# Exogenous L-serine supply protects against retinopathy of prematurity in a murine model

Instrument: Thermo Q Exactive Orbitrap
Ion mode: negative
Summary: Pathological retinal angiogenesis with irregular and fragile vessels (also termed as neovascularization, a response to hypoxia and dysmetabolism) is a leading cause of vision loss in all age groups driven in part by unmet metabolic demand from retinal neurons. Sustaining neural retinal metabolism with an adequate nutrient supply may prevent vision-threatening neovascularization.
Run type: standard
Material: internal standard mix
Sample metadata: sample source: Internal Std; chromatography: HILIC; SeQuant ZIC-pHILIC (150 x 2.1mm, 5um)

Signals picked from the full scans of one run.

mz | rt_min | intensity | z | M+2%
312.8977 | 10.19 | 8.2e3 | - | -
154.9814 | 10.19 | 7.5e3 | - | -
187.9801 | 10.22 | 2.7e4 | - | -
175.0613 | 10.22 | 1.8e4 | - | -
149.0454 | 10.22 | 1.3e4 | - | -
189.0768 | 10.22 | 1.3e4 | - | -
187.0612 | 10.22 | 1.0e4 | - | -
116.0241 | 10.22 | 9.4e3 | - | -
173.0820 | 10.22 | 9.4e3 | - | -
86.0316 | 10.22 | 6.9e3 | - | -
117.0193 | 10.22 | 6.1e3 | - | -
196.0615 | 10.22 | 5.7e3 | - | -
188.0564 | 10.22 | 5.5e3 | - | -
191.0546 | 10.24 | 2.1e4 | - | -
311.9005 | 10.24 | 1.3e4 | - | -
184.0615 | 10.24 | 1.0e4 | - | -
152.0452 | 10.24 | 7.0e3 | - | -
238.8996 | 10.24 | 6.1e3 | - | -
178.9823 | 10.26 | 3.0e4 | - | -
234.9277 | 10.26 | 5.9e3 | - | -
200.9436 | 10.26 | 5.8e3 | - | -
244.9045 | 10.31 | 1.1e4 | - | -
136.8618 | 10.31 | 1.0e4 | - | -
71.0126 | 10.31 | 8.9e3 | - | -
118.9921 | 10.31 | 7.8e3 | - | -
354.8647 | 10.31 | 6.1e3 | - | -
157.9877 | 10.31 | 5.5e3 | - | -
221.9969 | 10.31 | 5.4e3 | - | -
181.0127 | 10.33 | 2.0e4 | - | -
167.9819 | 10.33 | 1.6e4 | - | -
179.0546 | 10.33 | 7.3e3 | - | -
316.8769 | 10.33 | 6.9e3 | - | -
135.9696 | 10.33 | 5.6e3 | - | -
162.9587 | 10.38 | 2.9e4 | - | -
207.8640 | 10.38 | 6.4e3 | - | -
145.0491 | 10.40 | 2.9e4 | - | -
94.9623 | 10.40 | 2.5e4 | - | -
235.9523 | 10.40 | 1.9e4 | - | -
136.9351 | 10.40 | 1.2e4 | - | -
216.9205 | 10.40 | 1.2e4 | - | -
283.0299 | 10.40 | 9.5e3 | - | -
113.0231 | 10.40 | 8.6e3 | - | -
274.8795 | 10.40 | 5.9e3 | - | -
203.8676 | 10.43 | 2.6e4 | - | -
296.7619 | 10.43 | 7.8e3 | - | -
183.0101 | 10.43 | 6.8e3 | - | -
270.8795 | 10.43 | 6.2e3 | - | -
256.9599 | 10.45 | 2.6e4 | - | -
196.0530 | 10.45 | 9.3e3 | - | -
159.0283 | 10.45 | 8.9e3 | - | -
227.0344 | 10.45 | 7.7e3 | - | -
337.0765 | 10.47 | 2.6e4 | - | -
94.9628 | 10.47 | 2.3e4 | - | -
94.9965 | 10.47 | 2.0e4 | - | -
172.9989 | 10.47 | 1.0e4 | - | -
136.8617 | 10.47 | 1.0e4 | - | -
119.0397 | 10.47 | 6.6e3 | - | -
221.9943 | 10.47 | 5.7e3 | - | -
154.9818 | 10.47 | 5.5e3 | - | -
76.9812 | 10.47 | 5.4e3 | - | -
137.0262 | 10.50 | 1.4e4 | - | -
209.8265 | 10.50 | 6.0e3 | - | -
164.0339 | 10.52 | 6.3e3 | - | -
94.9622 | 10.54 | 2.4e4 | - | -
172.9150 | 10.54 | 1.5e4 | - | -
154.9106 | 10.54 | 7.8e3 | - | -
78.3921 | 10.54 | 6.1e3 | - | -
116.8985 | 10.54 | 5.9e3 | - | -
194.9955 | 10.56 | 1.8e4 | - | -
262.9064 | 10.56 | 8.4e3 | - | -
228.9570 | 10.56 | 5.7e3 | - | -
234.9202 | 10.59 | 2.6e4 | - | -
228.9306 | 10.59 | 1.7e4 | - | -
192.9019 | 10.59 | 8.9e3 | - | -
234.9311 | 10.61 | 2.5e4 | - | -
174.9607 | 10.61 | 2.2e4 | - | -
250.9052 | 10.61 | 1.0e4 | - | -
196.9351 | 10.61 | 9.6e3 | - | -
238.8876 | 10.61 | 8.5e3 | - | -
300.9030 | 10.61 | 8.3e3 | - | -
78.3928 | 10.61 | 5.4e3 | - | -
204.9119 | 10.63 | 2.1e4 | - | -
156.9501 | 10.63 | 1.0e4 | - | -
166.9559 | 10.63 | 7.3e3 | - | -
253.0917 | 10.63 | 5.7e3 | - | -
192.9838 | 10.63 | 5.5e3 | - | -
278.8801 | 10.63 | 5.5e3 | - | -
94.9958 | 10.66 | 2.5e4 | - | -
172.9973 | 10.66 | 1.4e4 | - | -
177.0390 | 10.66 | 1.1e4 | - | -
154.9806 | 10.66 | 8.3e3 | - | -
156.0080 | 10.66 | 6.9e3 | - | -
161.0440 | 10.68 | 3.2e4 | - | -
188.9643 | 10.68 | 1.6e4 | - | -
182.9955 | 10.68 | 1.2e4 | - | -
101.0231 | 10.70 | 1.0e4 | - | -
220.1456 | 10.70 | 6.0e3 | - | -
221.0294 | 10.72 | 2.9e4 | - | -
187.0609 | 10.72 | 6.5e3 | - | -
204.0509 | 10.72 | 6.5e3 | - | -
